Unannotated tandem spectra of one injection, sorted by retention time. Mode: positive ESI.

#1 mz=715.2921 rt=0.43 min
359.1535 6
358.1498 28
340.1394 5
322.1288 2
197.1005 12
196.0970 100
179.0898 11
178.0865 94
132.0809 5

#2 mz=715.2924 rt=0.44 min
359.1535 4
358.1499 24
340.1392 4
322.1289 2
238.1091 2
197.1003 11
196.0970 99
179.0896 12
178.0864 100
145.0490 3
132.0804 5

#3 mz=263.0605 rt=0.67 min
237.0281 14
219.0205 8
208.9966 26
190.9859 21
182.0345 18
177.0091 13
168.0177 19
158.9975 9
154.0204 40
149.0090 16
140.0042 52
128.0239 18
126.0080 28
123.0134 9
114.0072 100
105.0026 19
100.0096 14
91.0051 11

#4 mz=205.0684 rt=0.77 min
178.0498 18
148.0400 12
147.0560 4
146.0602 100
132.0431 4
129.0435 4
128.0490 52
118.0678 10
117.0581 8
103.0555 4

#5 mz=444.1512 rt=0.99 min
297.0563 10
196.0970 7
194.0263 4
179.0891 10
178.0859 100
168.9955 4
163.0391 16
160.0753 5
159.0311 4
150.0925 5
145.0451 4
134.0946 6
133.0829 5
132.0799 41
127.0367 6
117.0597 3
105.0684 6
101.0595 3

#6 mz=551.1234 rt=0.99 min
471.0899 4
447.0725 5
429.0749 18
411.0583 6
345.1269 12
299.0552 5
255.0183 6
164.0408 7
163.0393 100
145.0273 5
135.0431 12

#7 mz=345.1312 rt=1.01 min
345.1321 100
328.1302 8
327.1216 43
302.1265 53
284.1155 38
259.1195 19
257.1049 12
242.0924 10
232.1090 14
231.0776 8
194.0699 12
163.0390 15
151.0614 10
150.0554 8
134.0610 7
132.0455 28
120.0434 7
111.0543 7

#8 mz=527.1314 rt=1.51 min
507.0797 3
431.0908 3
414.0803 3
413.0760 20
395.0654 4
377.0565 3
359.0458 4
333.0708 2
333.0288 5
331.0483 3
295.1324 5
257.0338 6
239.0220 4
231.0170 2
221.0127 2
148.0480 10
147.0437 100
119.0484 11

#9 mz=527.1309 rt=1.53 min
463.0933 2
431.0905 3
414.0811 3
413.0761 19
395.0663 8
377.0568 4
349.0606 2
257.0331 6
148.0464 9
147.0440 100
119.0491 10

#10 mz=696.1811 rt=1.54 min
362.0929 6
361.0901 44
343.0803 2
340.1113 2
339.1080 14
215.0542 4
169.0262 3
148.0475 9
147.0440 100

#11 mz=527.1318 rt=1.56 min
507.0844 2
431.0848 4
414.0778 5
413.0755 18
395.0646 9
377.0569 5
351.0401 3
307.0466 3
257.0323 8
239.0224 2
148.0473 12
147.0439 100
119.0486 11

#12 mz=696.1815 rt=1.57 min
362.0933 6
361.0901 50
343.0792 2
340.1122 2
339.1074 14
215.0529 4
169.0266 3
148.0476 10
147.0440 100

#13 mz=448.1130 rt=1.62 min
431.0970 6
414.0728 7
413.0783 32
377.0545 6
331.0431 5
287.0543 14
285.0423 12
257.0395 8
239.0427 7
148.0492 16
147.0446 100

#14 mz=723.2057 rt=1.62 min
591.1472 32
439.1018 55
421.0927 55
417.0844 37
383.0749 14
302.0749 18
301.0703 63
299.0543 16
288.0582 17
287.0566 91
284.0614 12
283.0596 35
259.0581 13
179.0334 22
163.0368 12
147.0441 35
140.0436 14
139.0394 100

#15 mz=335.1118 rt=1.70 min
335.1113 18
175.0395 4
150.0621 5
149.0630 4
147.0443 100
119.0496 17
98.9749 5

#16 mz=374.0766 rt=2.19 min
273.0288 4
164.0436 13
163.0391 100
145.0276 11
135.0439 11
117.0322 3

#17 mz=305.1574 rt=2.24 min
305.1567 100
175.0879 9
163.0413 12
158.0597 16
157.0755 9
137.0582 21
135.0437 3
132.0423 4
130.0634 13

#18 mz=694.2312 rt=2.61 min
681.1794 8
622.0300 7
485.1456 6
447.1146 14
343.0710 6
293.0841 5
274.0640 19
273.0600 100
273.0190 7
227.0578 7
213.0906 12
157.0497 19
147.0648 8
147.0468 5
139.0376 13
129.0559 10
117.0192 8
111.0432 9

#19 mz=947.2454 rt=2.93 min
947.2434 34
801.1920 6
641.1334 9
640.1384 38
639.1348 100
609.1223 5
595.1713 3
449.1060 9
448.0763 4
447.0724 16
311.0550 11
288.0577 8
287.0551 52
286.0466 9
285.0409 18
259.0609 4
163.0392 11
137.0244 5

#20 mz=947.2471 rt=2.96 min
947.2433 30
801.1897 4
641.1435 9
640.1358 34
639.1345 100
623.1379 2
609.1230 4
595.1671 3
449.1036 3
448.0763 2
447.0724 13
311.0573 2
288.0577 3
287.0559 23
286.0436 4
285.0396 7
163.0390 7
137.0234 4

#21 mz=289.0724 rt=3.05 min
287.0554 100
241.0499 7
203.0823 10
191.1427 5
161.0589 8
157.0797 16
147.0416 8
139.0389 11
135.0444 22
123.0437 8
105.0682 9
103.0559 7

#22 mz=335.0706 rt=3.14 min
288.0604 3
287.0562 19
147.0438 100
119.0494 20
91.0542 3

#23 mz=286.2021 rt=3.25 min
286.2020 100
269.1949 6
268.1924 41
226.1824 9
201.0574 20
197.1695 5
196.1698 36
195.1656 10
191.1444 7
178.1615 18
171.0410 7
166.1575 15
161.1313 8
137.0606 8
135.0409 7
100.0743 5
95.0862 6

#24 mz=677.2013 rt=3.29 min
635.1537 7
532.1290 23
531.1265 52
514.1040 10
447.1046 11
373.0927 7
369.0708 50
353.0664 6
352.0493 9
326.1066 9
323.0127 15
283.0956 7
273.0587 13
265.0861 8
237.0916 11
147.0436 100
139.0378 11
129.0558 7

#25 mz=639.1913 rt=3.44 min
493.1366 7
490.1055 10
489.1042 31
450.0897 6
449.0847 10
431.0748 4
423.1069 4
331.0808 17
327.0528 4
317.0656 3
309.0464 4
298.0425 18
297.0398 100
287.0545 7
286.0443 6
285.0399 29
271.0634 6
137.0247 6

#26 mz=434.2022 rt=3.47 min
415.2570 14
288.0573 8
287.0559 37
265.0338 8
193.0476 7
177.1127 42
165.0538 10
163.0412 8
151.0372 6
147.0443 8
145.0490 7
139.0399 9
134.0947 6
133.0857 100
133.0559 6
131.0871 7
123.0435 15
89.0605 47

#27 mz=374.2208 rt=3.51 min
372.1708 4
201.0549 5
191.0737 6
190.0938 3
189.0948 24
149.0455 3
148.0489 11
147.0469 37
146.0716 6
145.0682 100
121.0316 18
119.0136 5
105.0204 3
103.0199 8
101.0430 4
95.0160 17
77.0051 19

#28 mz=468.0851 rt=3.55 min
309.0396 2
308.0297 27
307.1304 5
307.0368 19
306.0335 100
191.0830 8

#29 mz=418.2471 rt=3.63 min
233.1213 4
191.0751 12
190.0981 3
189.0937 27
165.0576 4
161.0967 7
161.0601 9
148.0484 9
147.0469 100
146.0702 8
145.0673 79
137.0962 3
133.0655 5
121.0316 19
103.0207 12
101.0419 7
95.0160 19
77.0057 17

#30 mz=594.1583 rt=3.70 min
573.0865 4
572.0875 9
571.0900 28
447.0894 3
327.0515 3
289.0703 4
288.0582 18
287.0557 100
286.0494 46
273.0786 6
265.1486 3
247.1335 3
149.0990 3
137.0610 7
129.0560 4
85.0288 5

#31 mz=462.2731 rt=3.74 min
449.2154 2
304.0544 4
303.0499 35
191.0747 14
189.0941 15
165.0573 6
149.0468 3
148.0488 11
147.0477 100
146.0703 4
145.0682 43
121.0314 12
117.0376 2
103.0208 9
101.0427 2
95.0160 11
77.0057 10

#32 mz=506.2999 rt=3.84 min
493.2413 2
235.0998 3
219.0289 6
192.0742 3
191.0743 18
190.0972 3
189.0940 14
165.0572 5
149.0464 3
148.0476 11
147.0472 100
146.0700 6
145.0677 34
121.0317 12
103.0212 8
101.0421 2
95.0159 9
77.0053 12

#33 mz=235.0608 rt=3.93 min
208.0340 4
207.0296 41
180.0353 6
179.0349 98
161.0252 10
138.0265 6
137.0234 100
133.0617 6

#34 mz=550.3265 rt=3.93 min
497.2804 5
235.0985 6
192.0749 2
191.0733 20
190.0948 3
189.0933 14
165.0573 5
149.0453 3
148.0494 10
147.0471 100
146.0704 3
145.0677 30
121.0317 8
103.0211 4
95.0165 8
77.0050 6

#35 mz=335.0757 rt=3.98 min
167.0722 12
163.0376 6
150.0632 3
149.0613 3
139.0400 18
138.0261 4
137.0237 100
135.1164 3

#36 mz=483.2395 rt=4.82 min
318.1060 17
317.1028 44
249.0757 11
215.1061 10
207.0636 17
193.0892 10
191.0705 12
189.0554 15
177.0541 13
175.1494 14
165.0554 100
153.0572 10
151.0377 8
148.0495 11
147.0443 68
135.1184 9
123.0453 35
91.0555 9

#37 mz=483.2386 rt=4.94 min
317.0998 33
313.1784 13
303.0865 10
299.0908 9
299.0551 6
285.0789 8
207.0621 9
192.0747 6
191.0720 11
189.0577 5
175.1487 16
166.0556 6
165.0551 36
153.0555 7
148.0494 11
147.0431 100
123.0442 39
119.0474 5

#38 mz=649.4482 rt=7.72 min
649.4504 100
509.3882 3
337.1063 2
133.0835 2
125.0966 2
89.0600 3

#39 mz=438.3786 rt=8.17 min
403.1136 14
281.0579 27
275.0196 17
257.0550 37
239.1509 50
239.0449 100
237.0249 12
221.0352 20
195.1232 23
177.1143 18
177.0095 20
158.9962 15
151.0948 15
133.0852 74
89.0604 35
80.9480 17

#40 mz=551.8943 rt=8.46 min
505.3467 61
447.2961 94
389.2477 100
336.9551 56
318.9788 56
297.0016 76
205.0698 83

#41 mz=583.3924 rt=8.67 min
583.3953 100
563.3766 8
558.0174 8
505.3374 4
447.2891 6
389.2521 7
205.0728 4
203.0556 3
175.1299 3
117.0934 5

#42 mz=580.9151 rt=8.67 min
563.3797 41
505.3335 69
447.2987 100
390.2525 34
389.2486 66
233.1835 40
205.0704 45
186.1221 36
175.1328 44
157.1040 56
117.0907 91

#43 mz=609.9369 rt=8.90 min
563.3756 58
561.3707 35
506.3395 38
505.3410 62
447.2956 100
389.2558 52
331.2150 55
205.0714 78
186.1254 68
175.1330 90
157.1245 38
117.0929 53

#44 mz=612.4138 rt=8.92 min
612.4144 100
564.3973 4
563.3777 9
505.3345 4
447.2934 8
389.2571 6
331.2110 4
301.0750 4
205.0659 6
203.0518 5
117.0891 5

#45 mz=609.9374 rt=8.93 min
563.3837 61
505.3494 55
447.2912 100
389.2491 100
331.2099 72
233.1740 49
205.0656 60
203.0548 80
117.0920 56

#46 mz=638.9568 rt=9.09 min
621.4240 50
563.3804 80
447.2957 100
389.2500 73
233.1764 70
205.0719 57
175.1346 70
157.1030 87
117.0909 74

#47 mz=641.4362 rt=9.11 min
641.4362 100
621.4271 5
563.3800 4
505.3359 6
447.2975 7
389.2555 8
331.2108 4
242.8462 3
205.0684 5
203.0548 4
175.1311 3
117.0888 3

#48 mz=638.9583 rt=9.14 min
621.4241 36
563.3778 52
506.3390 42
505.3376 100
447.2906 66
389.2533 72
242.8503 43
184.8887 59
175.1322 37
157.1031 40
117.0934 60

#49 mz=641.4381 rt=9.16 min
641.4366 100
505.3342 8
447.2953 14
389.2529 8
255.1591 5
205.0670 8
157.1054 6
117.0911 8

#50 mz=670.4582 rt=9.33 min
670.4572 100
667.4137 3
623.0392 6
622.0314 22
621.4150 3
575.4969 6
563.3780 5
448.2978 3
447.2885 3
390.2549 3
389.2519 6
331.2150 3
205.0711 5
186.1264 4
157.1075 6
117.0890 5

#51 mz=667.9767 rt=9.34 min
622.0311 100
563.3801 15
505.3383 18
447.2941 26
389.2538 33
367.1279 23
365.1037 15
205.0679 46
138.9051 17
117.0899 13

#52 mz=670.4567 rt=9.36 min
670.4564 100
667.4037 5
623.0229 6
622.0343 18
575.5126 8
505.3298 9
447.2955 7
205.0621 5
186.1249 5

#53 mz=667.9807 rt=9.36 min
623.0352 20
622.0276 100
563.3819 16
540.0156 22
505.3378 25
447.2874 24
205.0702 22
203.0544 17
117.0912 23

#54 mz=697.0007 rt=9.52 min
621.4146 56
601.5272 64
600.5235 42
599.5011 100
597.4834 83
563.3787 68
506.3471 44
505.3377 85
447.3056 57
389.2549 54
205.0723 79
186.1227 45
177.0266 57
175.1346 55
117.0944 92

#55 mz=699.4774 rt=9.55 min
699.4761 100
621.4218 5
599.4967 5
576.5054 5
563.3881 10
505.3384 7
389.2580 6
331.2065 4
205.0724 9

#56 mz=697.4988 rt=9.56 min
695.4702 62
679.4629 42
621.4232 43
601.5247 52
600.5115 43
599.5060 45
597.4787 55
575.4999 51
447.2966 45
389.2547 100
313.2015 35
260.2354 36
233.1766 40
205.0678 67
203.0574 44
175.1370 37
95.0880 45

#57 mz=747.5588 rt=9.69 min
747.5615 100
604.5481 4
603.5230 5
231.0868 3
205.0695 4
203.0549 4

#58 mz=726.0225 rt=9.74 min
679.4575 62
621.4144 57
563.3747 42
505.3397 73
447.2881 50
390.2578 38
389.2574 100
365.1100 48
233.1722 47
205.0722 95
203.0545 45
175.1334 90
117.0918 64

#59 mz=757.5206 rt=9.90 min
757.5189 33
447.2934 3
185.0767 3
184.0741 100

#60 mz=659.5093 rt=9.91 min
659.5109 100
365.1054 5
205.0694 6
203.0513 5

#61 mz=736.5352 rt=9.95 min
736.5354 100
573.5322 1
572.5250 1
555.5225 1
554.5144 3
300.2928 1
282.2822 1
264.2699 1
184.0748 1

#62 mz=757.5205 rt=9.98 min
757.5177 25
516.4852 3
185.0771 8
184.0747 100
89.0603 2

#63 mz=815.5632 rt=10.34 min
815.5612 100
813.5137 8
738.4874 4
737.5120 4
679.4647 4
621.4177 5
563.3765 9
561.3641 4
505.3377 7
447.2967 8
389.2493 5
285.8235 3
284.8129 7
205.0670 6
184.0744 3
175.1334 4
157.1061 3
117.0925 4

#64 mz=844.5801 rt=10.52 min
844.5812 100
737.4994 4
680.4515 2
679.4564 7
622.4216 2
621.4241 5
563.3784 6
505.3385 11
447.2971 4
389.2569 5
331.2102 2
326.9757 2
244.1614 2
205.0649 3
203.0518 3
186.1241 3
175.1338 3
117.0906 5

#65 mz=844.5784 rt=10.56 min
844.5795 100
737.4936 3
679.4596 4
621.4166 7
564.3769 4
563.3759 7
561.3649 3
505.3456 5
448.2983 3
447.2992 6
389.2562 4
324.9612 3
313.2056 4
205.0695 5
203.0552 3
186.1246 6
175.1342 3
157.1012 4

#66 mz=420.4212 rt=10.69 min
420.4209 100
388.4031 7
365.3604 6
364.3572 19
362.3773 9
353.3674 7
352.3605 9
348.3588 5
338.3376 8
336.3236 16
334.3558 7
298.3172 6
258.8926 5
168.1410 9
109.1000 8
100.0754 5
93.0719 6
84.0452 8

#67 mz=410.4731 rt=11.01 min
410.4743 100
408.4217 19
231.0883 9
205.0686 10
203.0545 7

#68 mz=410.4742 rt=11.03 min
410.4733 100
408.4191 17
231.0844 7
205.0699 10
203.0536 8
186.2194 4

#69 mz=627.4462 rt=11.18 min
625.3917 13
625.0437 8
624.0365 100
621.4218 14
506.3397 8
505.3394 14
447.2895 19
438.3044 11
409.7643 7
409.2733 11
389.2505 15
205.0706 11
186.1266 9
117.0914 9

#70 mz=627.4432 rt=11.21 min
625.3212 8
625.0394 17
624.3816 11
624.0363 100
621.4169 14
563.3819 17
525.3479 10
505.3340 21
496.3333 11
467.3051 21
447.2957 21
438.2829 10
409.2667 20
389.2537 21
380.2405 12
313.2000 10
205.0694 11
117.0915 10

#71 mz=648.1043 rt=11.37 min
648.1063 100
621.4086 4
563.3820 8
505.3384 5
467.3130 8
466.2987 5
448.2989 5
447.2935 12
438.2910 8
389.2621 7
380.2492 5
351.2288 6
337.0999 5
284.8197 5
205.0641 8
117.0879 6

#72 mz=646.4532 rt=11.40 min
621.4117 100
563.3803 63
561.3697 47
505.3394 68
458.3132 48
447.2974 90
438.2885 60
410.2708 44
409.2664 41
389.2515 53
380.2443 51
371.2390 70
365.1092 42
313.1937 71
256.9166 45
175.1324 42
157.1213 67
117.0907 44

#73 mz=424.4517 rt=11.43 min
424.4540 100
422.2320 3
367.1231 4
365.1073 4
203.0550 5
200.2007 11
172.1730 5

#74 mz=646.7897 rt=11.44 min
621.4194 63
563.3702 74
525.8495 44
505.3392 100
496.3326 62
467.8129 41
438.7952 41
438.2980 54
423.2614 36
409.7667 39
409.2664 98
389.2563 86
380.7534 57
380.2462 67
351.2208 52
313.2032 42
175.1326 51
117.0891 37

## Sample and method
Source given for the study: food metagenome
Instrument: maXis
Extract: ethanol
Setting: food
Method: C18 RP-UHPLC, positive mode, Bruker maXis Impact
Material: orchard view cherry
Food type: Cherries_sweet_raw_Queen_Anne_Bing
Title: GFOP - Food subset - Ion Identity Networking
